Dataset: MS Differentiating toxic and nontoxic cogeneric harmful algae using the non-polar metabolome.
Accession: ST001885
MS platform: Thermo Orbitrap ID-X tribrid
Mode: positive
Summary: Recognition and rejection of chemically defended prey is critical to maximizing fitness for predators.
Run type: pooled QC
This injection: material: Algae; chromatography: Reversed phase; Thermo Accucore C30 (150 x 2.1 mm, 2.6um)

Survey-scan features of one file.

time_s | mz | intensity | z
331 | 638.514 | 6.4e5 | 1
332 | 615.438 | 9.2e5 | 1
332 | 980.755 | 8.2e5 | 1
333 | 792.575 | 6.8e5 | 1
333 | 479.392 | 6.0e5 | 1
334 | 818.591 | 4.3e6 | 1
334 | 733.609 | 1.0e6 | 1
334 | 922.291 | 9.7e5 | 1
335 | 436.342 | 9.0e5 | -
336 | 536.613 | 1.2e6 | 1
337 | 558.509 | 1.7e6 | 1
337 | 523.472 | 7.4e5 | 1
338 | 1129.955 | 2.9e6 | 1
339 | 503.491 | 7.9e5 | -
339 | 525.547 | 5.4e5 | -
340 | 549.488 | 2.0e6 | 1
340 | 1151.016 | 1.0e6 | 1
340 | 588.499 | 6.7e5 | 1
340 | 1497.171 | 5.4e5 | 1
341 | 1048.000 | 7.3e5 | 1
341 | 315.232 | 6.8e5 | -
341 | 570.620 | 5.4e5 | -
341 | 1042.792 | 6.5e5 | 1
341 | 871.786 | 5.5e5 | -
342 | 1056.276 | 1.8e6 | 1
342 | 832.606 | 1.4e6 | 1
342 | 962.011 | 1.1e6 | 1
342 | 1069.982 | 8.0e5 | 1
342 | 994.713 | 7.0e5 | 1
342 | 800.604 | 6.7e5 | -
342 | 1205.987 | 5.8e5 | 1
342 | 920.697 | 5.6e5 | 1
342 | 749.677 | 5.5e5 | -
342 | 507.525 | 2.4e6 | 1
342 | 715.527 | 1.8e6 | 1
342 | 526.567 | 7.0e5 | -
342 | 1064.707 | 6.7e5 | 1
342 | 693.614 | 6.1e5 | 1
342 | 673.588 | 6.0e5 | 1
342 | 657.468 | 5.4e5 | 1
343 | 634.541 | 4.1e6 | 1
343 | 639.496 | 1.3e6 | 1
343 | 594.630 | 1.1e6 | 1
343 | 608.645 | 9.0e5 | 1
343 | 938.708 | 5.5e5 | 1
343 | 1248.376 | 3.0e6 | 1
343 | 1247.356 | 2.4e6 | 1
343 | 1225.300 | 1.0e6 | 1
343 | 1016.755 | 6.5e5 | 1
343 | 1261.371 | 5.6e5 | 1
344 | 988.724 | 2.9e6 | 1
344 | 849.517 | 2.7e6 | 1
344 | 665.512 | 2.6e6 | 1
344 | 1058.802 | 2.3e6 | 1
344 | 1072.817 | 1.7e6 | 1
344 | 993.679 | 6.2e5 | 1
344 | 1028.657 | 5.3e5 | -
344 | 733.609 | 3.3e6 | 1
344 | 755.591 | 1.8e6 | 1
344 | 1420.049 | 8.0e5 | 1
344 | 936.622 | 7.1e5 | 1
344 | 778.667 | 5.5e5 | 1
344 | 1075.304 | 5.5e5 | 1
344 | 643.530 | 5.5e5 | -
345 | 820.714 | 7.8e5 | 1
346 | 938.541 | 2.6e6 | -
346 | 1878.088 | 1.0e6 | 1
346 | 1029.654 | 6.8e5 | -
346 | 982.771 | 6.4e5 | 1
346 | 707.593 | 6.3e5 | 1
346 | 970.713 | 6.0e5 | 1
346 | 912.692 | 5.6e5 | 1
347 | 961.530 | 2.8e6 | 1
347 | 766.577 | 2.4e6 | 1
347 | 924.729 | 1.6e6 | 1
347 | 686.572 | 2.5e6 | 1
348 | 1038.739 | 4.6e6 | 1
348 | 1108.817 | 4.6e6 | 1
348 | 1122.833 | 3.0e6 | 1
348 | 1066.770 | 1.5e6 | 1
348 | 1043.695 | 1.1e6 | 1
349 | 566.551 | 1.1e6 | 1
349 | 812.619 | 5.5e5 | 1
350 | 649.517 | 2.9e6 | 1
350 | 672.593 | 1.3e6 | 1
352 | 785.233 | 1.4e6 | 1
352 | 762.216 | 1.3e6 | 1
352 | 540.499 | 9.4e5 | 1
352 | 545.454 | 8.3e5 | 1
352 | 523.472 | 1.6e6 | 1
352 | 568.530 | 1.0e6 | 1
352 | 786.253 | 6.1e5 | 1
353 | 614.514 | 7.0e5 | -
353 | 984.606 | 6.3e5 | 1
353 | 507.525 | 6.2e5 | 1
353 | 615.496 | 4.0e6 | 1
353 | 1208.003 | 1.5e6 | 1
353 | 575.503 | 7.0e5 | 1
353 | 974.539 | 6.2e5 | 1
356 | 636.556 | 1.4e6 | 1
357 | 1083.287 | 1.6e6 | 1
359 | 762.603 | 8.7e5 | 1
359 | 958.771 | 2.5e6 | 1
359 | 888.693 | 1.5e6 | 1
359 | 972.786 | 1.4e6 | 1
359 | 916.724 | 7.5e5 | 1
359 | 893.648 | 6.9e5 | 1
360 | 413.266 | 9.3e5 | -
361 | 660.556 | 9.8e5 | 1
362 | 973.566 | 5.9e5 | 1
363 | 1056.276 | 3.8e6 | 1
363 | 629.550 | 1.2e6 | 1
363 | 351.253 | 7.3e5 | 1
364 | 1084.838 | 8.8e5 | 1
364 | 982.771 | 6.6e5 | 1
364 | 912.692 | 5.5e5 | 1
365 | 938.708 | 3.7e6 | 1
365 | 1022.802 | 3.3e6 | 1
365 | 943.663 | 1.7e6 | 1
365 | 614.514 | 8.1e5 | 1
365 | 966.739 | 1.6e6 | 1
368 | 610.541 | 8.4e5 | 1
368 | 1280.075 | 1.2e6 | 1
368 | 590.548 | 7.3e5 | 1
370 | 832.606 | 1.2e6 | 1
370 | 918.682 | 8.7e5 | 1
370 | 610.625 | 7.0e5 | 1
371 | 666.687 | 3.0e6 | 1
371 | 652.672 | 3.0e6 | 1
371 | 907.522 | 9.8e5 | 1
371 | 1404.913 | 7.5e5 | 1
371 | 966.572 | 1.6e6 | -
371 | 996.309 | 1.1e6 | 1
371 | 820.606 | 6.5e5 | 1
372 | 636.556 | 1.4e6 | 1
372 | 989.561 | 1.4e6 | 1
373 | 952.724 | 9.7e5 | 1
373 | 957.679 | 6.8e5 | 1
373 | 760.609 | 6.9e5 | 1
373 | 1046.744 | 6.0e5 | -
373 | 844.703 | 5.9e5 | 1
374 | 910.713 | 1.7e6 | 1
374 | 830.687 | 8.9e5 | 1
374 | 566.514 | 5.5e5 | 1
375 | 1323.396 | 2.0e6 | 1
375 | 1322.395 | 1.5e6 | -
375 | 1365.443 | 6.2e5 | 1
376 | 1321.374 | 1.8e6 | 1
376 | 1066.722 | 7.1e5 | 1
376 | 990.739 | 7.6e5 | 1
377 | 1060.818 | 9.5e5 | 1
377 | 1074.833 | 5.8e5 | 1
378 | 1148.322 | 5.8e5 | 1
379 | 925.488 | 2.0e6 | 1
379 | 1030.603 | 8.1e5 | 1
379 | 965.481 | 6.5e5 | 1
379 | 914.708 | 2.0e6 | 1
379 | 712.588 | 1.5e6 | 1
379 | 998.802 | 1.5e6 | 1
379 | 959.493 | 1.5e6 | 1
379 | 810.624 | 1.2e6 | 1
379 | 880.703 | 1.1e6 | 1
379 | 894.718 | 7.2e5 | 1
379 | 919.663 | 6.4e5 | 1
380 | 908.755 | 3.3e6 | 1
380 | 691.527 | 3.3e6 | 1
380 | 984.786 | 2.4e6 | 1
380 | 838.677 | 2.3e6 | 1
380 | 714.603 | 9.3e5 | 1
380 | 866.708 | 7.9e5 | 1
380 | 922.771 | 1.8e6 | 1
380 | 942.739 | 7.8e5 | 1
380 | 843.632 | 7.1e5 | 1
380 | 649.517 | 7.1e5 | 1
381 | 644.561 | 1.9e6 | 1
381 | 900.729 | 1.3e6 | 1
381 | 966.739 | 6.5e5 | 1
381 | 906.718 | 5.5e5 | -
381 | 1022.802 | 1.1e6 | 1
382 | 1008.786 | 1.9e6 | 1
382 | 938.708 | 1.5e6 | 1
382 | 747.625 | 9.6e5 | 1
382 | 480.514 | 7.8e5 | 1
383 | 1034.802 | 1.5e6 | 1
383 | 964.724 | 1.2e6 | 1
383 | 660.556 | 1.2e6 | 1
383 | 1048.818 | 9.4e5 | 1
383 | 969.584 | 5.5e5 | -
384 | 883.585 | 1.7e6 | 1
384 | 1166.787 | 7.1e5 | 1
384 | 906.661 | 1.9e6 | 1
384 | 866.630 | 9.2e5 | 1
384 | 970.580 | 9.0e5 | 1
384 | 672.593 | 8.4e5 | 1
384 | 948.708 | 7.6e5 | 1
384 | 989.561 | 7.5e5 | 1
384 | 842.687 | 5.6e5 | 1
384 | 962.723 | 5.4e5 | 1
385 | 1054.684 | 2.4e6 | 1
385 | 1068.700 | 1.8e6 | 1
